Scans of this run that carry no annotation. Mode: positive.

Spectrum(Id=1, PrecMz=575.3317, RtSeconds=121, peakList={70.0632: 16, 141.0559: 10, 183.1431: 10, 195.1161: 16, 213.1347: 13, 215.1326: 12, 217.1350: 38, 218.1424: 12, 226.1260: 13, 229.1596: 18, 230.1150: 14, 231.1148: 17, 234.1076: 13, 245.1322: 16, 314.1369: 14, 331.1573: 33, 332.1408: 11, 342.2108: 11, 356.1463: 17, 397.2294: 13, 428.2135: 100, 429.2244: 21})

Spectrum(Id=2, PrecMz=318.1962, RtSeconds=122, peakList={70.0676: 11, 84.0870: 7, 102.0969: 12, 120.0858: 15, 125.0761: 13, 147.1145: 13, 153.1006: 7, 158.0616: 7, 177.0954: 7, 181.1075: 15, 185.1068: 7, 195.1165: 7, 203.0972: 7, 217.1460: 7, 227.1280: 32, 228.1284: 7, 244.1711: 11, 255.1212: 8, 263.7031: 7, 272.1332: 13, 300.1736: 100, 301.1775: 8})

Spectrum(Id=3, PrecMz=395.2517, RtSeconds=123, peakList={70.0699: 19, 86.0987: 6, 101.0708: 7, 110.0749: 100, 111.0759: 9, 120.0824: 7, 155.0961: 50, 180.1110: 6, 181.1063: 12, 217.1208: 18, 221.1134: 6, 229.1643: 5, 235.1230: 8, 238.1320: 5, 249.1011: 16, 266.1291: 28, 267.1315: 9, 286.1258: 5, 301.1459: 7, 322.1789: 6, 328.1509: 10, 363.1780: 7})

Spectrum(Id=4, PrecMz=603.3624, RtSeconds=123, peakList={130.0527: 2, 136.0782: 3, 147.0801: 10, 169.1355: 10, 197.1328: 23, 198.1347: 3, 227.1021: 4, 233.1309: 10, 234.1328: 2, 244.1333: 100, 245.1345: 8, 261.1274: 5, 360.1943: 4, 407.1975: 7, 457.2431: 3, 504.2462: 5})

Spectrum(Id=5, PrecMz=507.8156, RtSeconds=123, peakList={110.0727: 28, 180.1208: 15, 183.1544: 16, 191.0850: 30, 208.1086: 20, 217.1214: 100, 226.1228: 18, 235.1199: 17, 237.1176: 25, 266.1273: 45, 314.1754: 75, 319.6719: 21, 320.1736: 21, 328.1868: 26, 337.2016: 22, 340.2685: 18, 345.1682: 52, 346.1597: 21, 363.1846: 27, 364.1822: 25, 474.2165: 37, 475.2119: 19})

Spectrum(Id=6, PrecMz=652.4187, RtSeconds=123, peakList={180.1171: 6, 181.1044: 4, 183.1548: 5, 207.1015: 5, 208.1104: 9, 209.0994: 6, 211.1478: 3, 213.1293: 5, 217.1205: 29, 218.1295: 5, 226.1250: 3, 276.1763: 8, 296.1600: 4, 314.1760: 100, 315.1761: 12, 321.1938: 4, 322.1776: 9, 339.2051: 15, 391.2410: 4, 427.2612: 10, 634.3558: 12, 635.3666: 5})

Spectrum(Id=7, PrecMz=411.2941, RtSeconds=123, peakList={72.0836: 13, 91.0537: 9, 116.0719: 13, 145.0587: 7, 148.0682: 6, 165.0582: 5, 166.0999: 5, 167.0789: 6, 171.1512: 12, 184.0676: 7, 196.0614: 6, 197.1340: 11, 199.1168: 7, 210.1583: 7, 213.1239: 100, 214.1281: 16, 215.1378: 8, 233.0661: 7, 237.1030: 5, 298.1753: 6, 301.1657: 6, 304.2154: 9})

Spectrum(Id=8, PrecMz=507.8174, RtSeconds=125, peakList={70.0686: 11, 110.0748: 21, 155.0942: 16, 181.0986: 14, 191.0863: 17, 207.1087: 9, 208.1124: 22, 217.1214: 100, 248.1168: 10, 249.1099: 10, 266.1299: 33, 314.1751: 79, 328.1870: 14, 345.1687: 19, 346.1620: 10, 363.1786: 33, 446.2138: 19, 448.2615: 12, 473.2208: 13, 474.2090: 33, 475.2133: 9, 491.2344: 14})

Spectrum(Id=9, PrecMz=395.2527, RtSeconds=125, peakList={70.0659: 12, 110.0744: 52, 111.0793: 13, 116.0719: 12, 120.0812: 18, 155.0974: 61, 181.1074: 12, 195.1144: 16, 199.1109: 16, 211.1483: 13, 213.0793: 10, 217.1219: 92, 221.1030: 14, 235.1234: 16, 248.1233: 13, 249.1049: 41, 266.1313: 100, 267.1298: 15, 322.1842: 11, 334.1786: 17, 339.1994: 12, 363.1819: 14})

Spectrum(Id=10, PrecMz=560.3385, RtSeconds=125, peakList={70.0677: 4, 86.0991: 5, 140.0708: 6, 141.0766: 2, 168.0686: 3, 169.0997: 3, 185.0976: 5, 186.0794: 3, 203.1076: 31, 204.1040: 5, 211.1466: 6, 212.1459: 3, 217.1225: 100, 218.1265: 13, 231.1007: 63, 232.1040: 4, 245.1166: 5, 326.1782: 2, 330.2017: 7, 344.1843: 6})

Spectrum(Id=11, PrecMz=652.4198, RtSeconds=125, peakList={181.1017: 7, 183.1637: 6, 184.1195: 5, 195.1165: 6, 199.1168: 7, 208.1136: 13, 211.1447: 10, 217.1233: 23, 226.1261: 6, 244.1363: 7, 276.1724: 13, 306.1250: 7, 314.1744: 100, 315.1838: 23, 321.2024: 19, 322.1737: 16, 331.2401: 6, 339.2078: 32, 419.2336: 10, 427.2635: 7, 634.3629: 30, 635.3526: 7})

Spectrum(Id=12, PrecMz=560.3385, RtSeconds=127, peakList={102.0567: 5, 140.0696: 6, 142.1331: 5, 185.0962: 6, 186.0781: 6, 203.1028: 41, 204.1035: 7, 211.1444: 7, 217.1193: 100, 218.1194: 11, 223.1038: 5, 229.1617: 8, 231.1005: 63, 235.1149: 5, 244.1396: 7, 245.1158: 13, 263.1382: 6, 304.1818: 5, 317.1238: 5, 348.1541: 6, 360.1915: 6, 483.6795: 5})

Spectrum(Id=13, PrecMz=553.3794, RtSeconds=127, peakList={70.0686: 5, 86.0991: 2, 147.0778: 23, 169.1382: 6, 183.1543: 10, 184.1563: 3, 197.1285: 5, 211.1467: 31, 212.1071: 5, 218.1426: 3, 228.1104: 3, 241.0852: 3, 243.1383: 3, 244.1322: 100, 245.1315: 12, 309.1468: 2, 310.2133: 6, 343.1967: 3, 369.8329: 3, 407.2694: 3, 417.8690: 2, 440.2445: 4})

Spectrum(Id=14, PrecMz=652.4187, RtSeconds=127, peakList={126.0638: 8, 167.1282: 8, 181.1144: 8, 184.1452: 7, 185.0893: 8, 195.1172: 9, 208.1179: 17, 209.1099: 12, 212.1032: 7, 217.0425: 8, 217.1233: 29, 226.1226: 9, 276.1709: 15, 314.1733: 100, 315.1830: 14, 316.1597: 9, 322.1796: 18, 339.2064: 35, 436.2507: 15, 634.3694: 15, 635.3568: 11, 649.2513: 8})

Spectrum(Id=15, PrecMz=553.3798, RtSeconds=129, peakList={70.0693: 4, 126.0566: 2, 130.0501: 4, 147.0800: 18, 169.1449: 2, 183.1508: 21, 211.1484: 25, 212.1508: 5, 227.1057: 5, 244.1324: 100, 245.1362: 8, 310.2161: 4, 407.2639: 3, 440.2583: 3})

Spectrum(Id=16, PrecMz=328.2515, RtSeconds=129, peakList={70.0710: 9, 86.0978: 18, 98.0624: 15, 120.0889: 13, 137.0051: 10, 155.0833: 9, 156.0851: 8, 169.1349: 11, 174.0630: 8, 181.1102: 12, 183.1518: 25, 190.0363: 8, 197.0890: 8, 208.1082: 13, 211.1480: 9, 215.1424: 100, 216.1435: 38, 229.1592: 43, 240.1853: 8, 249.1586: 7, 280.1488: 7, 321.1891: 11})

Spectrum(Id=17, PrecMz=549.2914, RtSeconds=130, peakList={70.0685: 7, 84.0456: 5, 122.0597: 4, 129.0685: 5, 130.0494: 4, 147.0779: 9, 169.1399: 7, 181.0777: 5, 183.1493: 13, 209.0941: 7, 211.1477: 16, 227.0964: 5, 229.1572: 20, 241.0808: 10, 244.1331: 100, 275.0795: 4, 302.1040: 4, 309.1154: 5, 310.2094: 5, 369.1373: 8, 466.2870: 5, 503.8196: 4})

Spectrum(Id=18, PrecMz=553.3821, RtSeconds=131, peakList={70.0698: 2, 147.0797: 12, 169.1364: 3, 183.1524: 12, 211.1482: 25, 212.1497: 3, 227.1065: 4, 244.1344: 100, 245.1341: 7, 310.2160: 3, 343.2021: 2})

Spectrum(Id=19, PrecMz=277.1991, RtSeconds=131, peakList={70.0695: 59, 84.0471: 35, 86.1007: 34, 98.0625: 23, 115.0929: 7, 130.0557: 14, 131.0576: 9, 137.0723: 9, 147.0786: 38, 153.1462: 10, 165.1392: 18, 169.1368: 42, 183.1528: 100, 184.1546: 48, 193.1321: 10, 211.1466: 79, 212.1496: 9, 213.1442: 8, 227.1060: 19, 228.1015: 10, 244.1304: 19, 264.2144: 12})

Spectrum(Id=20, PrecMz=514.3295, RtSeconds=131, peakList={70.0686: 12, 72.0836: 13, 127.0893: 16, 155.0838: 36, 159.0861: 10, 169.1369: 29, 187.0734: 36, 197.1315: 34, 243.1358: 54, 244.1433: 18, 254.1509: 17, 255.1610: 12, 256.1340: 21, 283.1508: 10, 284.1278: 72, 302.1398: 15, 355.1942: 9, 369.2123: 15, 383.1960: 13, 397.2041: 12, 415.2215: 100, 416.2212: 12})

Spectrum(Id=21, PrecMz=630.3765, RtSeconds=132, peakList={120.0819: 7, 129.1075: 10, 147.0846: 6, 199.1167: 5, 203.1031: 5, 207.0372: 5, 217.1335: 5, 227.1071: 11, 240.1380: 10, 241.1347: 5, 244.1347: 100, 245.1378: 26, 284.1325: 9, 337.1856: 5, 359.2156: 5, 370.2003: 5, 387.2073: 6, 388.2164: 5, 391.2113: 12, 419.1978: 9, 502.2758: 7, 613.3071: 5})

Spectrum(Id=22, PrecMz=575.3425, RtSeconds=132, peakList={115.0918: 21, 136.0741: 11, 198.1275: 17, 216.1018: 16, 217.1332: 100, 226.1250: 35, 227.1058: 16, 229.1553: 15, 231.1179: 11, 234.1161: 16, 244.1301: 20, 245.1289: 56, 246.1324: 12, 315.1405: 15, 331.1635: 53, 332.1678: 22, 419.7083: 11, 428.2179: 67, 429.2177: 34, 447.2621: 19, 462.2492: 15, 530.2938: 21})

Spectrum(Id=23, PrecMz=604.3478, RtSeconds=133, peakList={70.0678: 14, 116.0732: 14, 136.0781: 42, 169.1367: 97, 170.1388: 11, 197.1304: 70, 227.1062: 70, 229.1219: 8, 233.1331: 70, 261.1273: 98, 262.1259: 20, 326.1756: 100, 327.1766: 16, 332.2018: 8, 342.1885: 22, 360.1931: 51, 361.1969: 10, 390.1652: 8, 441.2414: 17, 461.2417: 28, 489.2404: 51, 490.2390: 19})

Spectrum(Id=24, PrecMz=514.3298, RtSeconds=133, peakList={70.0686: 25, 141.0714: 16, 155.0856: 78, 159.0796: 16, 169.1384: 33, 183.1487: 12, 187.0760: 16, 197.1284: 33, 201.1277: 11, 226.1228: 14, 229.1611: 22, 243.1396: 44, 254.1566: 16, 256.1383: 20, 284.1287: 100, 285.1341: 12, 302.1430: 15, 318.1679: 27, 340.6685: 17, 355.1939: 12, 415.2238: 82, 416.2120: 17})

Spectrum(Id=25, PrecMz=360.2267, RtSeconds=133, peakList={70.0647: 15, 86.0992: 6, 106.0259: 6, 132.0585: 7, 132.0733: 6, 153.1022: 6, 159.0136: 7, 162.1071: 7, 183.1521: 12, 201.1112: 8, 212.0942: 7, 215.1287: 6, 217.1385: 20, 229.1569: 100, 230.1623: 20, 246.1696: 6, 247.1183: 12, 279.2775: 7, 283.1363: 6, 338.1320: 6, 344.1718: 7, 346.1139: 7})

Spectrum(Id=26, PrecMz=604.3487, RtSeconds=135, peakList={116.0734: 10, 136.0792: 54, 169.1352: 35, 197.1306: 62, 227.1075: 64, 228.1108: 12, 229.1244: 11, 233.1332: 70, 234.1349: 11, 245.1169: 23, 261.1277: 100, 262.1305: 14, 293.1191: 12, 326.1750: 78, 342.1840: 11, 360.1952: 32, 361.1942: 11, 441.2380: 28, 442.2383: 10, 461.2380: 24, 489.2345: 49, 490.2505: 16})

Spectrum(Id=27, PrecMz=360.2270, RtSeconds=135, peakList={70.0692: 9, 104.0551: 12, 116.0788: 4, 165.9686: 2, 169.1369: 3, 181.1106: 3, 183.1542: 4, 201.1256: 3, 218.1430: 3, 225.1559: 3, 228.1114: 2, 229.1582: 100, 230.1585: 12, 236.0919: 3, 241.1450: 2, 245.1306: 3, 263.1446: 5, 300.0938: 2, 312.1995: 5, 313.1946: 2})

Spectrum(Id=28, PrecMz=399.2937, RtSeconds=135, peakList={70.0633: 9, 98.1005: 6, 101.0773: 7, 102.0601: 8, 143.0467: 9, 143.1201: 12, 151.0852: 9, 159.0700: 7, 165.0665: 7, 184.1566: 8, 196.0616: 8, 204.0856: 6, 217.1461: 6, 227.1017: 7, 229.1592: 100, 230.1621: 11, 237.0546: 7, 250.1057: 6, 321.0983: 6, 338.1725: 7, 341.1512: 14, 397.2685: 6})

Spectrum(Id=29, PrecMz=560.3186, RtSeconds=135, peakList={70.0684: 7, 120.0848: 7, 121.0900: 4, 130.0528: 6, 141.1052: 13, 169.1019: 45, 201.1292: 4, 211.1484: 5, 217.1372: 9, 218.1354: 4, 227.1059: 11, 229.1620: 5, 243.1188: 4, 245.1175: 100, 246.1232: 19, 263.1362: 5, 284.1240: 5, 316.1750: 7, 317.1697: 4, 342.1880: 5, 373.4093: 5, 392.1924: 10})

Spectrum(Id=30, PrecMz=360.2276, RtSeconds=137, peakList={70.0676: 16, 104.0575: 16, 120.0888: 3, 151.1240: 3, 156.0978: 2, 181.1035: 9, 183.1507: 8, 201.1094: 7, 211.1479: 4, 229.1577: 100, 230.1604: 9, 295.1724: 2, 312.1965: 5})

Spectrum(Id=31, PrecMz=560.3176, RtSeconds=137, peakList={70.0685: 5, 120.0853: 7, 141.1043: 15, 142.1059: 2, 169.0999: 24, 170.1045: 3, 217.1377: 10, 218.1417: 4, 227.1081: 3, 245.1170: 100, 246.1154: 9, 247.1189: 3, 270.1594: 2, 288.1680: 4, 298.1508: 5, 316.1664: 7, 317.1690: 4, 335.1489: 3, 360.1944: 2, 392.1802: 13, 413.2311: 2, 489.2428: 3})

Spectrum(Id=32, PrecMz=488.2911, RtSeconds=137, peakList={71.0714: 11, 86.1050: 7, 120.0857: 36, 130.0525: 7, 147.0824: 17, 211.1423: 17, 213.1254: 7, 217.1371: 88, 218.1447: 10, 227.1107: 10, 229.1529: 10, 233.1321: 7, 244.1312: 95, 245.1279: 46, 246.1396: 7, 253.1385: 7, 262.1278: 16, 296.1420: 7, 328.1240: 7, 341.1859: 100, 342.1892: 23, 392.6753: 7})

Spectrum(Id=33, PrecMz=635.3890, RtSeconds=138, peakList={70.0685: 8, 86.1004: 16, 130.0525: 8, 136.0889: 10, 156.0771: 12, 167.1116: 12, 181.0991: 12, 185.0528: 8, 209.0941: 13, 213.1558: 8, 217.1185: 65, 218.1236: 8, 229.1631: 9, 244.1182: 10, 268.1620: 20, 314.1748: 100, 315.1794: 9, 329.1892: 12, 341.1873: 23, 391.2252: 12, 415.1627: 8, 520.1022: 8})

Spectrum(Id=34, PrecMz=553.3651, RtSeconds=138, peakList={70.0738: 17, 72.0835: 10, 110.9784: 10, 183.1517: 22, 196.0789: 10, 209.0966: 16, 211.1507: 32, 212.1123: 33, 213.0968: 23, 229.1577: 93, 230.1150: 100, 231.1172: 18, 239.1293: 10, 244.1356: 20, 245.1177: 17, 246.1164: 19, 290.1612: 10, 308.1601: 11, 326.1898: 25, 337.1474: 12, 343.1963: 12, 440.2481: 15})

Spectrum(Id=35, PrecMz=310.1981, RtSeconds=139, peakList={70.0673: 43, 71.0687: 9, 85.0848: 7, 86.0991: 7, 120.0843: 17, 126.0781: 8, 129.1068: 12, 147.1161: 36, 176.0702: 7, 181.1302: 7, 200.1032: 9, 209.1404: 7, 217.1335: 53, 218.1378: 7, 226.1598: 24, 227.1389: 11, 229.1326: 8, 236.1618: 7, 244.1684: 100, 245.1382: 19, 249.1787: 7, 300.1771: 21})

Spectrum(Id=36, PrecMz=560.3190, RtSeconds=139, peakList={70.0683: 5, 120.0853: 5, 141.1045: 11, 169.1008: 25, 170.1037: 5, 213.1906: 2, 217.1358: 8, 227.1193: 2, 245.1173: 100, 246.1214: 8, 247.1241: 3, 316.1697: 5, 392.1821: 8, 393.1835: 4, 413.2179: 3})

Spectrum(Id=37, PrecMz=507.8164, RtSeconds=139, peakList={155.0961: 36, 191.0905: 15, 213.1255: 19, 217.1209: 100, 225.1267: 19, 235.1246: 26, 237.1218: 24, 250.1052: 20, 266.1328: 24, 314.1762: 49, 315.1790: 15, 327.1690: 16, 328.1586: 15, 345.1680: 22, 346.1627: 20, 351.1956: 16, 363.1871: 22, 473.2307: 15, 474.1988: 31, 475.2132: 22, 476.2501: 26, 491.2245: 23})

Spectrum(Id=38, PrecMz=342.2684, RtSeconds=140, peakList={70.0939: 6, 86.0991: 8, 115.0644: 6, 116.0717: 8, 147.1000: 9, 183.1463: 15, 184.1555: 7, 185.0285: 6, 190.0301: 7, 192.0477: 7, 195.1268: 7, 199.0716: 6, 201.1274: 6, 206.0661: 6, 211.1387: 9, 213.1084: 6, 229.1568: 100, 230.1596: 19, 244.1332: 8, 268.1288: 6, 270.1176: 6, 296.2299: 7})

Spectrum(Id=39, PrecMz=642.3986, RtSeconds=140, peakList={86.0991: 7, 115.0905: 18, 129.1020: 7, 147.0846: 6, 198.1239: 12, 213.0975: 10, 217.1457: 5, 226.1200: 100, 227.1172: 7, 229.1182: 7, 230.1197: 9, 241.0936: 8, 258.1080: 12, 302.1506: 6, 355.1631: 82, 356.1667: 7, 357.1747: 12, 358.1523: 9, 375.1862: 9, 376.1728: 7, 472.2446: 66, 473.2388: 20})

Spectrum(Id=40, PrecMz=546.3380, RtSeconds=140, peakList={116.0786: 22, 120.0889: 14, 143.1274: 15, 148.1223: 15, 159.0938: 12, 187.0892: 16, 188.0757: 13, 197.1284: 12, 200.1162: 12, 227.1205: 14, 229.1557: 17, 233.1294: 100, 241.0851: 21, 244.1332: 13, 261.1263: 41, 279.1312: 13, 311.1023: 15, 314.1679: 12, 325.1884: 12, 429.1500: 12, 482.0126: 18, 509.7460: 12})

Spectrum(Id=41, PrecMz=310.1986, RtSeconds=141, peakList={70.0690: 35, 71.0670: 6, 80.0525: 6, 84.0844: 16, 104.0557: 13, 120.0829: 13, 129.1113: 11, 147.1156: 32, 147.1930: 7, 148.1225: 7, 153.0975: 6, 196.0883: 6, 199.0899: 6, 203.1248: 6, 209.1301: 10, 210.1307: 9, 217.1358: 28, 226.1588: 20, 227.1361: 7, 244.1703: 100, 245.1641: 14, 300.1731: 22})

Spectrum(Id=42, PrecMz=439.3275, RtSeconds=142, peakList={142.1257: 8, 154.1641: 8, 155.1550: 6, 183.1552: 67, 184.1541: 6, 193.1360: 7, 200.0624: 10, 206.0389: 8, 209.1431: 6, 211.1504: 64, 212.1546: 12, 213.1258: 35, 215.1406: 6, 229.1565: 100, 245.0706: 8, 255.1714: 7, 274.7579: 8, 297.2295: 7, 306.0974: 7, 326.2106: 19, 327.2173: 10, 342.1525: 7})

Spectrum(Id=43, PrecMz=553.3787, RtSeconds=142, peakList={70.0686: 8, 183.1523: 26, 184.1158: 19, 195.0503: 9, 211.1483: 14, 212.1100: 23, 220.1433: 8, 229.1576: 100, 230.1527: 24, 231.1102: 13, 244.1556: 11, 267.1324: 9, 309.1457: 26, 310.1577: 9, 325.1956: 25, 326.1815: 22, 338.1788: 8, 343.2182: 12, 366.1771: 7, 392.1772: 9, 423.2359: 8, 440.2529: 31})

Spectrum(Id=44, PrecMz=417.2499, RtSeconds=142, peakList={70.0686: 8, 84.0884: 8, 102.0923: 7, 116.0712: 10, 120.0848: 29, 121.0900: 12, 127.0929: 47, 128.0911: 8, 144.1276: 9, 155.0853: 100, 159.0730: 14, 169.1286: 9, 196.0258: 8, 202.1109: 7, 216.1218: 8, 217.1363: 13, 228.1691: 8, 230.1085: 7, 268.1729: 8, 275.1278: 7, 386.6552: 10, 414.1770: 8})

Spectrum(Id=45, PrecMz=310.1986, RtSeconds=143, peakList={70.0687: 34, 84.0830: 29, 104.0548: 22, 120.0838: 50, 129.1048: 11, 130.0901: 18, 147.1152: 39, 148.1139: 4, 149.1275: 4, 158.0301: 4, 181.1015: 8, 203.1035: 4, 209.1304: 4, 210.1335: 5, 217.1373: 58, 226.1575: 22, 227.1403: 9, 228.1536: 4, 244.1689: 100, 245.1624: 21, 300.1763: 24, 304.1714: 4})

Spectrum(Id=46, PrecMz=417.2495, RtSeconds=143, peakList={71.0753: 5, 116.0763: 9, 120.0845: 14, 127.0915: 61, 153.1056: 5, 155.0854: 100, 156.0876: 7, 157.0986: 6, 191.9599: 5, 211.1486: 6, 215.1222: 5, 229.1581: 12, 244.1638: 9, 246.1399: 5, 263.1481: 7, 266.1313: 5, 274.1602: 9, 285.1136: 5, 302.1481: 7, 333.9957: 5, 355.1137: 6, 360.1888: 5})

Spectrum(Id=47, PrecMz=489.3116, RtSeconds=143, peakList={86.1020: 7, 98.0627: 9, 116.0757: 7, 136.0809: 46, 183.1529: 56, 184.1515: 10, 211.1482: 92, 212.1501: 11, 217.1329: 20, 233.1319: 100, 234.1347: 18, 245.1251: 17, 254.1265: 8, 261.1307: 36, 262.1276: 15, 263.1441: 26, 279.1377: 30, 280.1520: 10, 374.2107: 12, 376.1891: 19, 385.6786: 7, 391.2150: 7})

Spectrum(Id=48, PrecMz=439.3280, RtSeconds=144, peakList={70.0672: 16, 86.0972: 17, 98.0652: 8, 171.1158: 10, 183.1522: 96, 184.1630: 8, 185.1505: 8, 195.1111: 9, 211.1478: 61, 226.1245: 8, 229.1585: 100, 230.1669: 8, 242.0270: 7, 244.1638: 20, 255.1718: 9, 281.0276: 8, 326.2105: 84, 327.2165: 20, 328.2268: 8, 337.1017: 9, 350.1581: 11, 389.1918: 9})

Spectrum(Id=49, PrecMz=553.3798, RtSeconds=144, peakList={167.0808: 10, 183.1501: 15, 184.1105: 5, 195.0839: 5, 211.1491: 10, 212.1096: 24, 213.1156: 6, 229.1597: 100, 230.1574: 21, 231.1111: 5, 239.1456: 10, 244.1339: 6, 267.1379: 7, 281.1576: 5, 309.1575: 11, 310.1536: 8, 325.1909: 16, 326.1785: 12, 343.2002: 17, 439.1958: 6, 440.2517: 25, 441.2482: 10})

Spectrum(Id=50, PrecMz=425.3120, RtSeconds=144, peakList={70.0654: 6, 86.0971: 11, 116.0792: 11, 169.1374: 67, 170.1367: 5, 183.0941: 7, 183.1521: 72, 197.1324: 31, 198.1290: 11, 211.1478: 100, 212.1460: 15, 215.1422: 25, 216.1237: 5, 229.1484: 14, 231.0768: 5, 270.1603: 6, 310.2187: 12, 312.1956: 11, 330.2088: 6, 332.9830: 5, 334.0016: 6, 335.1500: 6})

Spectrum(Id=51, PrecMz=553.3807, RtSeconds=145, peakList={70.0685: 5, 125.0729: 3, 167.0843: 7, 183.1532: 17, 184.1158: 7, 195.0815: 8, 211.1493: 18, 212.1078: 48, 213.1182: 4, 229.1595: 100, 230.1632: 9, 239.1469: 6, 267.1391: 6, 292.1302: 3, 307.1797: 5, 308.1671: 6, 309.1504: 17, 325.1920: 20, 326.1805: 9, 343.2010: 10, 440.2528: 19, 441.2587: 5})

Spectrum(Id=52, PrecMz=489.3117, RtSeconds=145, peakList={70.0681: 16, 116.0773: 15, 120.0823: 6, 126.0585: 9, 136.0770: 49, 166.0839: 4, 169.0958: 5, 183.1539: 94, 184.1530: 6, 201.1248: 9, 211.1488: 89, 227.1021: 6, 229.1581: 6, 233.1327: 100, 234.1362: 10, 245.1333: 6, 261.1272: 62, 262.1313: 8, 263.1400: 25, 279.1390: 23, 374.2118: 13, 376.1895: 14})

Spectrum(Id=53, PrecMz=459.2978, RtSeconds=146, peakList={70.0665: 6, 94.0648: 6, 120.0823: 5, 154.0695: 5, 169.1375: 45, 195.1119: 5, 197.1302: 15, 199.0993: 5, 213.1163: 4, 229.1721: 8, 231.1158: 5, 251.1391: 4, 263.1455: 100, 264.1460: 24, 265.1445: 5, 276.0703: 4, 318.1246: 5, 348.1894: 5, 360.1992: 82, 361.2014: 12, 362.1942: 7, 392.1403: 4})

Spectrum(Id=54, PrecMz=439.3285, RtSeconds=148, peakList={70.0693: 16, 84.0475: 3, 86.0999: 12, 87.1076: 3, 98.0630: 12, 116.0748: 4, 126.0589: 7, 167.1220: 3, 183.1521: 47, 184.1571: 5, 195.1167: 8, 211.1471: 55, 212.1554: 4, 213.1168: 2, 229.1583: 100, 230.1611: 16, 241.1479: 2, 257.1506: 2, 326.2132: 86, 327.2107: 17, 328.2273: 4, 429.2431: 3})

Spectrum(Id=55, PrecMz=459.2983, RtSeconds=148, peakList={70.0694: 7, 72.0866: 5, 98.0623: 11, 115.0578: 3, 120.0821: 3, 126.0604: 3, 153.1369: 4, 166.0884: 6, 169.1373: 24, 170.1331: 6, 195.1129: 3, 197.1314: 19, 198.1376: 3, 213.1258: 5, 218.1334: 3, 251.1413: 5, 263.1439: 100, 264.1466: 12, 294.1713: 3, 348.1971: 4, 360.1931: 55, 361.2021: 10})

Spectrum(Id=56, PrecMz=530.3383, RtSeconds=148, peakList={70.0686: 11, 86.0992: 10, 120.0859: 7, 151.8539: 10, 155.0827: 16, 166.0589: 9, 183.1546: 15, 226.1228: 7, 229.1586: 100, 230.1615: 17, 240.1363: 8, 242.0750: 8, 245.1268: 8, 256.1499: 7, 274.1559: 12, 281.1126: 8, 302.1511: 7, 341.1628: 11, 393.2130: 8, 396.1911: 7, 399.2018: 11, 461.2965: 8})

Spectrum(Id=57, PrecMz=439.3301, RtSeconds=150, peakList={70.0682: 14, 86.0992: 11, 98.0625: 15, 116.0719: 3, 126.0588: 5, 167.1487: 3, 183.1521: 41, 184.1535: 4, 195.1209: 2, 211.1473: 25, 212.1539: 3, 229.1588: 100, 230.1595: 8, 326.2113: 81, 327.2142: 11})

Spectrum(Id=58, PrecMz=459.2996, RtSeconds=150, peakList={70.0684: 6, 98.0639: 12, 99.0688: 3, 126.0569: 3, 169.1373: 22, 170.1469: 4, 183.1575: 3, 195.1138: 4, 197.1310: 10, 198.1677: 3, 211.1484: 3, 217.1350: 3, 229.1559: 5, 230.1570: 5, 247.1307: 3, 251.1516: 3, 263.1424: 100, 264.1489: 15, 290.0860: 3, 348.1932: 4, 360.1973: 62, 361.1973: 8})

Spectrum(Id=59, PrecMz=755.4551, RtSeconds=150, peakList={86.0993: 9, 167.0815: 11, 184.1147: 10, 195.0741: 6, 212.1067: 75, 213.1122: 7, 226.1273: 7, 229.1579: 81, 230.1634: 7, 231.1638: 6, 309.1535: 8, 316.1490: 14, 326.1776: 5, 343.2050: 8, 354.1750: 5, 413.2036: 5, 422.2408: 6, 423.2190: 11, 440.2501: 100, 441.2563: 13, 499.2496: 5, 527.2407: 5})

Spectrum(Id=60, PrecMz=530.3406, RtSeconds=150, peakList={71.0753: 10, 86.1020: 14, 127.0945: 13, 129.0950: 8, 133.0649: 12, 155.0834: 17, 156.0775: 9, 169.0955: 8, 201.1369: 9, 211.1427: 8, 218.1524: 8, 229.1591: 100, 245.1307: 8, 286.1898: 11, 288.1459: 8, 297.1198: 11, 303.1826: 8, 312.1381: 9, 318.1241: 8, 352.0928: 8, 382.1936: 8, 383.2394: 15})

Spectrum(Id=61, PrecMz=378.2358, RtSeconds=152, peakList={70.0676: 100, 86.0992: 97, 115.0534: 44, 125.0764: 22, 141.1071: 24, 157.0677: 61, 167.0886: 63, 168.0857: 22, 175.0747: 34, 183.1454: 22, 184.1099: 28, 195.0809: 28, 196.0843: 22, 203.0691: 38, 211.1483: 18, 212.1077: 50, 229.1582: 72, 239.1444: 41, 264.1342: 23, 282.1182: 32, 300.1247: 24, 309.1502: 61})

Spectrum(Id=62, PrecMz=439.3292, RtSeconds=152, peakList={70.0680: 15, 86.0999: 25, 98.0635: 8, 116.0788: 3, 121.0619: 2, 126.0314: 2, 183.1529: 69, 184.1565: 3, 195.1175: 6, 211.1481: 100, 212.1554: 4, 213.1287: 3, 225.1557: 2, 229.1598: 90, 230.1633: 14, 231.1705: 2, 269.0923: 2, 299.1227: 2, 309.1920: 2, 324.2320: 3, 326.2132: 80, 327.2162: 17})

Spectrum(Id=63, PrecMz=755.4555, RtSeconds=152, peakList={86.1017: 4, 167.0828: 4, 184.1111: 14, 195.0796: 5, 212.1064: 57, 213.1060: 7, 229.1578: 100, 230.1584: 13, 264.1349: 4, 267.1370: 4, 309.1536: 6, 316.1526: 11, 325.1917: 3, 326.1801: 4, 343.2003: 5, 354.1805: 4, 413.2137: 6, 423.2222: 5, 440.2549: 58, 441.2563: 13, 482.2228: 3, 527.2538: 5})

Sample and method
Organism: Pseudomonas aeruginosa
MS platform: microTOF LC
Run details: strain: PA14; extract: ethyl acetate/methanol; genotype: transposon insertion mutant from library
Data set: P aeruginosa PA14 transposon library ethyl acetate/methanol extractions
